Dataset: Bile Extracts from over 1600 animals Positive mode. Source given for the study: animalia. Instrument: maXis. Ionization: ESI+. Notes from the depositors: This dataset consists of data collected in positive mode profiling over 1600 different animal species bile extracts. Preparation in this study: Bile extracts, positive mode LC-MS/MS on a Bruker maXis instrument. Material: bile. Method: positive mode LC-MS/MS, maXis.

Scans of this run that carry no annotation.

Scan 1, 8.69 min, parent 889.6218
strong (>30%): 889.622
weak (<5%): 887.443 886.625 754.609 753.590 753.540 694.523 694.500 570.518 412.861 270.978 228.204 227.207 226.951 218.918 216.920 158.967 146.975

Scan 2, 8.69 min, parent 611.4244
strong (>30%): 611.420 200.950
medium (5-30%): 591.489 507.485 336.927 335.109 296.904 284.273 283.264 270.976 270.912 216.916 201.953 183.977 158.962 135.003
weak (<5%): 454.763 204.072

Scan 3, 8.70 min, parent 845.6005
strong (>30%): 845.595
weak (<5%): 780.555 228.207 227.196 226.955 216.918 184.077

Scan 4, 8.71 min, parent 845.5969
strong (>30%): 845.596
weak (<5%): 227.201 226.948 200.954 184.073

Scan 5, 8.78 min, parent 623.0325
strong (>30%): 623.032 558.011 540.004 477.981
medium (5-30%): 557.971 475.996 475.961 455.990 415.966 413.971 393.971 353.953 351.962 333.952 332.932 331.955 226.947 158.957

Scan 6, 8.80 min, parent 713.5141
strong (>30%): 713.517
weak (<5%): 513.344 465.226 348.237 321.251 260.948 244.988 226.954 216.922 200.955 184.888 135.001

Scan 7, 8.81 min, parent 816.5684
strong (>30%): 184.073
medium (5-30%): 816.560 421.233 226.951 185.076
weak (<5%): 815.030 814.610 814.545 754.517 753.603 422.242 352.897 336.928 270.979 216.914 207.998 158.966 134.994

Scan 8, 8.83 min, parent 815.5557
strong (>30%): 815.562 184.072
medium (5-30%): 421.227 270.977 226.950
weak (<5%): 813.563 754.617 753.578 694.500 474.914 404.914 404.879 365.129 185.081 184.012 158.961 134.999 117.090

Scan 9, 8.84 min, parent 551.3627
strong (>30%): 497.279
medium (5-30%): 551.363 549.526 549.364 498.271 497.153 441.215 421.224 335.117 313.168 263.202 252.271 226.949 218.914 210.885 200.955 184.889 158.966

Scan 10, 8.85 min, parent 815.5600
strong (>30%): 815.557 184.073
medium (5-30%): 421.235 336.924 226.950 200.954 184.029
weak (<5%): 813.517 778.525 753.583 553.358 546.451 422.238 365.137 352.860 216.927 207.992 185.077

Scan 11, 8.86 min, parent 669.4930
strong (>30%): 669.492
medium (5-30%): 311.295 226.949 216.921 200.951 135.004
weak (<5%): 666.603 313.184 286.985 282.272 270.981 270.903 260.946 242.822 201.952 198.856 190.924 158.962

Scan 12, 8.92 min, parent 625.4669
strong (>30%): 623.036 622.028
medium (5-30%): 625.473 622.978 621.966 621.878 558.024 541.022 539.991 539.947 477.984 475.994 421.231 416.961 413.979 226.955 218.924 216.924
